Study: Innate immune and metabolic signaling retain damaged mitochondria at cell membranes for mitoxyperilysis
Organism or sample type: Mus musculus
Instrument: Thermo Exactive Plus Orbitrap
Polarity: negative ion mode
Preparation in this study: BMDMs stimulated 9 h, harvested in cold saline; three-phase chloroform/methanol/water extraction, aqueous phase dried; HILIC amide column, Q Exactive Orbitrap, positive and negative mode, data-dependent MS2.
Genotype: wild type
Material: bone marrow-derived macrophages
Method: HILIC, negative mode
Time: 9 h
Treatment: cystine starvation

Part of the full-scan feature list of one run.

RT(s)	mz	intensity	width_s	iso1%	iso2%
934	668.047	1.8e5	11	-	-
934	402.032	1.7e5	9	-	-
934	342.200	9.1e4	13	-	-
936	255.132	1.2e6	9	-	-
936	283.127	9.6e5	9	-	-
936	231.135	8.8e5	16	-	-
936	590.082	4.8e5	11	-	-
936	501.141	4.0e5	11	-	-
936	349.092	3.4e5	11	-	-
936	337.136	3.2e5	9	-	-
936	419.139	3.2e5	9	-	-
936	422.036	2.7e5	11	-	-
936	695.073	2.6e5	18	-	-
936	365.131	2.5e5	16	-	-
936	184.059	2.3e5	9	-	-
938	837.995	1.2e6	11	-	-
938	202.049	1.1e6	18	-	-
938	345.071	9.0e5	9	-	-
938	426.076	8.1e5	20	-	-
938	837.095	7.4e5	9	-	-
938	91.633	6.8e5	29	-	-
938	776.074	5.8e5	20	-	-
938	263.969	4.7e5	9	-	-
938	677.060	4.4e5	9	-	-
938	313.138	4.4e5	11	-	-
938	684.016	4.2e5	9	-	-
938	583.145	3.8e5	11	-	-
938	413.086	3.5e5	11	-	-
938	141.035	3.4e5	11	-	-
938	208.985	3.3e5	9	-	-
938	255.233	2.2e5	45	-	-
938	232.012	1.9e5	18	-	-
938	320.028	1.2e5	11	-	-
941	448.058	1.2e6	20	-	-
941	530.060	1.2e6	20	37	-
941	593.978	1.1e6	9	-	-
941	125.004	9.9e5	11	-	-
941	511.975	9.1e5	11	-	-
941	429.972	7.8e5	11	-	-
941	347.969	7.2e5	11	-	-
